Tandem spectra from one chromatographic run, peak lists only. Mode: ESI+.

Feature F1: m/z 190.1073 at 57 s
mass       Height
---------------------
84.9726    14
87.0414    20
88.0441    12
105.9764   13
108.0783   15
109.1059   22
120.0763   17
121.9704   10
125.9856   41
127.1111   17
130.0872   38
130.1143   8
136.9557   17
143.9939   46
144.9617   12
145.0024   18
145.0192   11
146.0385   10
147.9732   17
148.9626   12
149.9663   22
149.9724   39
156.0555   20
162.0202   14
163.0213   21
166.9823   41
167.9753   52
168.7882   10
170.0562   18
172.0950   16
172.9829   17
175.1206   20
177.0704   20
181.0503   23
182.0361   10
190.1054   100

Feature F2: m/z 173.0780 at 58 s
mass       Height
---------------------
84.9616    16
92.9632    14
99.0780    18
102.9162   19
109.0996   33
110.0049   21
114.0919   37
115.0899   12
126.9497   10
128.0180   13
130.9662   24
131.0208   21
132.0041   48
132.0240   27
133.0082   15
137.0930   7
143.9915   12
144.9569   19
145.0216   4
150.0125   12
151.0372   18
154.9943   24
155.1021   33
156.1151   16
156.9758   20
162.0252   11
162.0859   12
173.0781   100

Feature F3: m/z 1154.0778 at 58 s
mass       Height
---------------------
191.9395   12
212.1189   5
233.0786   100
233.1397   10
234.0814   10
235.0195   2
245.8240   6
251.0415   8
337.0944   7
365.1302   11
462.6586   6
592.8163   3
595.3459   6
606.8544   8
668.8541   1
681.1010   2
770.2605   3
774.9302   9
791.3377   3
821.1095   8
896.3184   12
917.8989   8
919.2909   5
922.9902   6
944.0074   9
954.4697   11
954.6479   8
956.1043   7
991.1039   6
1083.8412  8
1128.7871  5

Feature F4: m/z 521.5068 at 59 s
mass       Height
---------------------
164.9997   55
189.0473   62
210.9218   49
222.9680   51
228.9120   77
233.0850   56
236.9559   71
238.9678   53
246.9225   81
247.9357   100
258.0101   42
268.0767   12
273.9122   45
306.8607   64
313.8940   14
321.2100   44
322.3727   23
342.8571   28
359.9214   65
359.9628   37
368.9697   17
386.4608   35
415.0898   64
433.9444   49
443.0411   31
451.4840   54
467.7572   59
471.0827   18
473.3855   55
478.2689   35
484.8000   55
498.4934   68
500.2871   40
507.4993   73
508.5209   59
519.2248   79

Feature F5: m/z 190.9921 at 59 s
mass       Height
---------------------
105.9680   13
116.9617   16
121.9726   19
125.9883   14
126.0084   21
126.9855   13
128.0182   20
129.0325   19
130.0853   27
130.9798   11
136.9581   18
139.9811   46
140.9799   19
143.9986   32
144.0678   18
144.9569   13
145.0185   11
148.9820   16
149.9630   20
150.9706   24
158.0613   22
163.0086   31
165.0099   16
166.1817   2
166.9386   20
166.9797   15
167.9757   100
168.9793   41
172.8182   8
173.1581   25
174.1249   14
179.1186   12

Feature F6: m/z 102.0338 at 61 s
mass       Height
---------------------
79.0181    25
84.9590    29
88.0254    100
89.0206    22
91.0277    16
97.0294    27
98.0280    18
100.0324   26

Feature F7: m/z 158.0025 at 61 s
mass       Height
---------------------
81.0707    52
89.0581    67
95.0490    75
96.0771    58
105.0293   100
106.9920   82
108.9605   90
117.9313   99
124.0254   73
128.9490   82
137.9837   85
139.1070   91
139.9642   54
146.0313   64
147.0325   75
158.0025   63

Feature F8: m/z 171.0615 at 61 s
mass       Height
---------------------
84.9616    26
87.0422    37
92.9652    19
95.0567    32
97.1030    26
107.0822   37
108.9356   26
111.0206   36
125.0972   27
125.9883   28
130.0094   34
141.9683   4
148.9820   23
151.9622   23
160.0396   30
160.0748   44
171.0647   100

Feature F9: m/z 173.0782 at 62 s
mass       Height
---------------------
84.9579    25
87.0422    26
93.0668    19
94.0707    26
97.9897    29
105.0327   18
109.1038   24
110.0674   24
113.0599   21
114.0865   24
122.0116   25
125.9860   17
131.0390   11
132.0032   28
140.9940   20
142.9865   12
143.1053   21
148.9772   23
150.0089   27
155.1049   22
160.9892   20
162.9249   21
163.0822   36
165.0201   24
170.9362   23
173.0775   100

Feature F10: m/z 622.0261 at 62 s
mass       Height
---------------------
208.9658   17
212.0928   17
228.9120   31
229.9209   17
243.9324   20
245.9394   21
261.1139   21
268.9302   30
279.0362   21
289.9395   20
321.0640   18
321.2101   29
321.9267   24
331.2032   19
349.9581   22
362.7786   21
393.9582   18
395.2417   22
409.9897   23
411.9445   20
447.0424   19
455.9859   26
456.0326   18
464.0666   26
472.9228   26
498.0528   26
527.5622   21
537.2509   18
540.0102   19
548.2514   18
561.1187   20
562.3486   21
594.2307   26
600.7720   19
605.8900   18
622.0223   100

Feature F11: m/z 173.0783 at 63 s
mass       Height
---------------------
89.9421    10
100.0044   15
108.8651   15
109.0685   17
114.0923   30
114.9599   11
116.9638   13
125.9883   19
128.0182   11
132.0035   11
143.9915   10
146.0289   11
150.0164   20
151.1888   4
155.1086   23
155.1280   3
155.9984   10
167.9549   12
173.0787   100

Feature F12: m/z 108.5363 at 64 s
mass       Height
---------------------
97.0286    57
98.5125    100
104.2679   6
108.5335   22

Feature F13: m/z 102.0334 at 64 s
mass       Height
---------------------
79.0168    100
84.9597    69
88.0221    61
91.0239    29
97.0325    31

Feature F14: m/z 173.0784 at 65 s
mass       Height
---------------------
90.9765    31
96.9365    31
99.0463    8
105.0327   22
108.9605   34
109.0996   21
110.0111   20
111.1191   15
113.0620   20
114.0578   27
114.0883   29
119.0502   20
119.0892   34
126.9497   9
127.9688   29
129.0596   30
132.0042   32
135.1122   32
137.0954   33
138.0842   27
144.9569   22
147.9646   28
150.0127   20
154.9300   26
155.0735   19
155.1057   23
160.9867   28
173.0793   100

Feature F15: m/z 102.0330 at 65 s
mass       Height
---------------------
79.0174    67
79.0799    5
84.9604    41
85.0294    19
88.0012    32
88.0232    100
91.0277    17
97.0249    22
100.0312   22
102.0366   29

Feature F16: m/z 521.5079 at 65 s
mass       Height
---------------------
125.0572   26
160.9905   48
167.0337   34
221.1283   28
234.0148   24
235.0500   57
284.0368   32
296.1968   40
309.1113   33
321.9338   31
331.0983   33
334.1005   28
338.7939   38
340.2226   26
342.9271   27
346.9853   39
354.9410   58
378.0338   33
382.0647   39
384.2440   31
415.3492   52
431.8720   44
465.2538   41
473.3077   42
474.1732   24
484.3449   25
495.1774   31
498.4978   100
498.9872   59
499.9893   44
500.5140   37
502.9589   25
505.1014   47
507.4903   28
507.5217   40
511.0213   46

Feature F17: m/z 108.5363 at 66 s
mass       Height
---------------------
88.0179    89
88.0515    95
90.9481    82
96.0070    82
97.0266    77
106.0273   100

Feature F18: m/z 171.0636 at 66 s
mass       Height
---------------------
84.9595    59
93.0706    50
97.9906    34
105.0347   27
114.0884   39
116.9294   40
125.9972   41
126.9475   48
141.9778   32
143.9939   43
148.0154   46
148.0323   16
150.0176   60
153.1164   17
154.9844   45
171.0644   100

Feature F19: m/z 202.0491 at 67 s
mass       Height
---------------------
82.0151    53
97.9925    90
111.1191   82
111.9801   45
116.0325   49
127.0730   72
131.9784   81
143.9957   84
145.0216   100
148.0178   54
157.1577   72
159.0101   81
159.0527   76
159.9675   65
160.9943   51
177.9816   41
179.1187   53
181.1600   71
182.9601   47
184.1291   59
185.1205   47
187.1304   48
188.1300   69
189.1129   70
198.8791   57
200.0584   76

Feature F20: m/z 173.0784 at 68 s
mass       Height
---------------------
84.9598    32
99.0424    68
105.0327   31
109.0976   39
110.0049   19
114.0918   29
117.9680   50
118.0717   29
120.9559   32
124.0498   22
125.9872   32
131.0845   37
132.0049   26
133.9247   20
137.9838   33
149.9349   29
150.0165   66
152.0260   31
155.1087   44
161.0625   38
165.0074   43
173.0809   100

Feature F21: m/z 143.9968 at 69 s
mass       Height
---------------------
81.0403    35
83.0519    34
84.9596    100
89.0225    10
89.0375    5
99.0424    25
104.0116   39
116.9681   37
122.0143   34
123.0377   30
125.0238   37
125.1283   30
125.9847   65
126.9512   59
126.9833   14
127.0364   39
140.9879   43
143.9929   71

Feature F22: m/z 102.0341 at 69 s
mass       Height
---------------------
79.0167    40
84.9584    19
88.0220    100
97.0279    18
100.0262   5

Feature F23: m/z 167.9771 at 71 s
mass       Height
---------------------
84.9625    100
101.9723   24
104.9776   21
107.0883   32
109.0643   37
113.0049   30
116.9616   31
118.1580   51
119.9325   21
123.0398   26
124.0453   47
125.0660   18
125.9873   64
128.0160   25
133.0288   42
139.0390   33
140.9893   40
141.0081   20
143.8722   39
143.9652   34
143.9971   40
145.0119   32
146.0289   23
148.0419   41
148.9771   33
149.0038   32
149.9661   31
150.0663   29
151.0995   35
153.9811   34
157.0530   39
158.1237   34
162.0163   21
162.1745   45
166.0612   50
167.9769   89

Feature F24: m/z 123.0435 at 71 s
mass       Height
---------------------
79.0180    59
90.9423    100
101.0469   56
111.9527   27
120.0283   57
123.0461   87

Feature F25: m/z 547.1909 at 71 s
mass       Height
---------------------
114.9641   26
166.9437   25
178.0134   21
228.9120   22
233.0668   21
267.1594   17
311.2471   14
321.9373   21
337.1061   100
338.1048   34
339.9366   28
350.1291   21
358.8546   17
359.9514   21
413.9240   27
430.1341   24
443.0661   21
455.2516   21
472.5466   16
489.2929   23
500.9899   25
514.9613   22
518.5091   24
519.0253   36
519.5101   28
522.3054   18
522.3690   21
526.5068   40
526.9984   29
527.4935   28
528.3432   15
529.4268   18
530.4383   22
533.3178   34
538.5049   31
541.0085   27

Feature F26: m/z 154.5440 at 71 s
mass       Height
---------------------
113.0979   56
113.9643   100
128.0160   48
130.9798   45
136.0219   26
136.9301   32
136.9813   24
141.9754   49
143.0340   49
143.9914   38
153.0352   39

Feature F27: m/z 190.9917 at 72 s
mass       Height
---------------------
80.9436    18
84.9579    33
87.0410    19
101.0569   17
105.0310   24
112.0474   18
125.9570   16
128.9354   15
130.0903   25
131.0867   17
131.9600   17
132.0628   18
139.9807   13
143.9974   35
144.0701   11
145.0335   11
145.0742   19
148.0999   14
149.1325   19
149.9517   13
149.9727   15
150.9908   16
162.0176   19
165.0073   11
166.9822   31
167.9775   100
168.9767   23
169.0310   17
169.9576   34
171.9879   17
172.0349   15
173.0796   14
174.0435   15
174.9338   18
180.1311   24
190.9930   11

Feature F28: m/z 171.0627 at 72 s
mass       Height
---------------------
87.0451    38
111.0374   22
116.8842   3
125.9860   33
126.9541   34
126.9720   39
129.9034   28
129.9329   14
129.9510   28
131.0071   36
133.0563   32
135.0798   45
141.9778   45
143.1077   26
144.0033   23
150.0127   38
165.1938   23
171.0646   100

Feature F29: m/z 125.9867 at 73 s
mass       Height
---------------------
82.0637    30
84.9586    100
85.1119    10
86.0186    10
87.0043    33
110.9703   7
123.0178   33

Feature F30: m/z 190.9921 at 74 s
mass       Height
---------------------
84.9597    21
85.9412    57
87.0432    33
105.0326   34
116.9745   44
125.9868   86
126.9497   31
126.9788   40
130.0841   93
136.9487   45
139.9829   33
143.9604   55
144.0845   50
144.9617   31
145.0167   44
149.9600   77
149.9818   55
150.9590   29
151.0299   45
155.0759   61
163.0568   43
167.9778   100
168.9754   19
171.9959   35
172.0818   41
172.9776   39
173.0560   30
179.1346   56

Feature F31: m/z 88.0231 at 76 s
mass       Height
---------------------
88.0198    100

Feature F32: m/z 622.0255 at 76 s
mass       Height
---------------------
160.9888   46
163.0238   38
204.9842   64
223.9340   30
225.9318   51
245.9799   41
247.9514   27
265.9358   33
267.9302   23
294.0348   25
295.1882   27
309.9402   35
311.9456   29
345.1692   32
351.9545   51
365.1264   51
369.9633   27
371.9660   26
380.7717   33
413.2650   60
413.9726   35
435.0302   45
455.9901   62
464.1523   51
465.9402   30
500.5095   47
519.0345   25
523.4056   39
540.0795   30
540.9993   40
546.9580   28
557.9912   25
559.2646   27
565.5166   41
584.7454   33
622.0272   100

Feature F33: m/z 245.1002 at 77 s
mass       Height
---------------------
82.0367    36
95.0509    35
101.0609   36
116.9638   23
122.0714   27
143.9724   36
144.9976   10
157.0007   40
172.1002   23
178.0983   36
179.9898   27
180.1285   36
180.1872   31
180.9112   29
186.1123   30
190.1231   31
202.9512   32
203.0305   17
204.9216   24
207.1504   35
209.1469   25
215.0186   20
216.0636   20
216.2477   33
217.9614   24
222.9354   28
245.0996   100

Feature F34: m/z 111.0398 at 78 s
mass       Height
---------------------
81.0188    16
82.0092    31
85.0735    2
85.9375    31
88.0217    33
93.8722    2
97.0297    100
97.9926    18
99.0108    27
100.0223   21

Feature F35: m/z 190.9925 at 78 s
mass       Height
---------------------
84.9616    12
85.0680    9
88.0758    8
95.0839    14
105.0347   18
105.9721   15
113.9580   13
115.9704   15
119.0502   14
120.9756   12
121.0478   7
121.9684   14
125.9930   12
130.0864   38
132.0012   13
139.0039   14
139.9760   12
140.9728   17
143.9965   17
146.0434   17
148.9675   11
149.0209   12
149.9651   38
150.9493   10
150.9762   16
158.0588   18
159.0552   16
166.9875   14
167.0183   16
167.9498   14
167.9770   100
168.0709   17
168.9820   14
172.9934   9
173.1189   10
174.9707   10

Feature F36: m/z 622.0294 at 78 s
mass       Height
---------------------
184.9637   21
212.9276   17
228.9061   16
250.9409   17
269.9322   16
290.9915   16
292.9211   17
293.1832   15
295.1883   18
305.1358   18
311.9211   23
313.2252   29
314.1971   18
327.9584   19
331.9636   21
332.0940   22
337.1018   36
337.1967   15
352.8204   20
363.8701   16
383.0370   20
393.9780   20
410.2233   17
413.9768   19
477.9821   20
481.3218   18
510.0511   27
530.1456   17
538.7036   21
540.0011   16
541.0088   18
541.1845   16
559.0015   25
572.2933   20
589.0805   25
622.0275   100

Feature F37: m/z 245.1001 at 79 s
mass       Height
---------------------
115.0708   25
125.0861   19
125.8567   6
143.0126   25
143.9939   11
146.1178   17
151.1130   25
163.0061   30
168.1714   10
169.8540   4
172.1158   18
176.9354   24
179.9792   20
186.1102   29
189.1348   30
193.1175   28
197.9353   25
203.9920   20
204.9216   21
205.0056   28
219.9502   33
220.9982   31
239.0693   18
245.1008   100

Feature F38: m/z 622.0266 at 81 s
mass       Height
---------------------
172.0950   20
213.9558   17
225.9348   18
233.0608   23
272.8800   15
296.8610   17
306.9548   21
311.9470   36
326.0026   21
336.9448   24
355.8930   21
360.9896   21
365.1340   13
367.0208   14
375.0169   27
379.8644   15
387.9358   15
393.9819   16
395.9654   16
398.9143   19
413.9788   14
423.1612   15
434.7649   13
463.9510   25
470.2244   17
487.7419   16
488.1239   22
494.0101   16
531.2310   16
540.0010   20
540.0472   27
542.6516   13
558.0335   26
602.0105   24
610.5726   15
622.0280   100

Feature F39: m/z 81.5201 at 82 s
mass       Height
---------------------
79.0186    100
79.1400    15

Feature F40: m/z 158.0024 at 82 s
mass       Height
---------------------
84.9616    48
95.9700    32
98.9751    47
106.9907   100
125.0016   56
125.9124   67
126.0419   62
131.1210   45
139.0508   43
139.9804   70
140.0019   44
141.0883   44
156.0903   50
158.0026   63

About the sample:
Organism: Homo sapiens
Mass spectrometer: maXis (Bruker Daltonics maXis series)
Preparation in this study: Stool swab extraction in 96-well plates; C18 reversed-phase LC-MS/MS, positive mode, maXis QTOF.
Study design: Human stool samples were profiled to compare high and low biomass swab and extraction approaches by LC-MS/MS. Runs include a dilution series of a stool sample and plate-based swab extractions.
Sample: material: human stool
Dataset: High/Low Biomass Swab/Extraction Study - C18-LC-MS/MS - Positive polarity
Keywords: HighBiomass, LowBiomass
Repository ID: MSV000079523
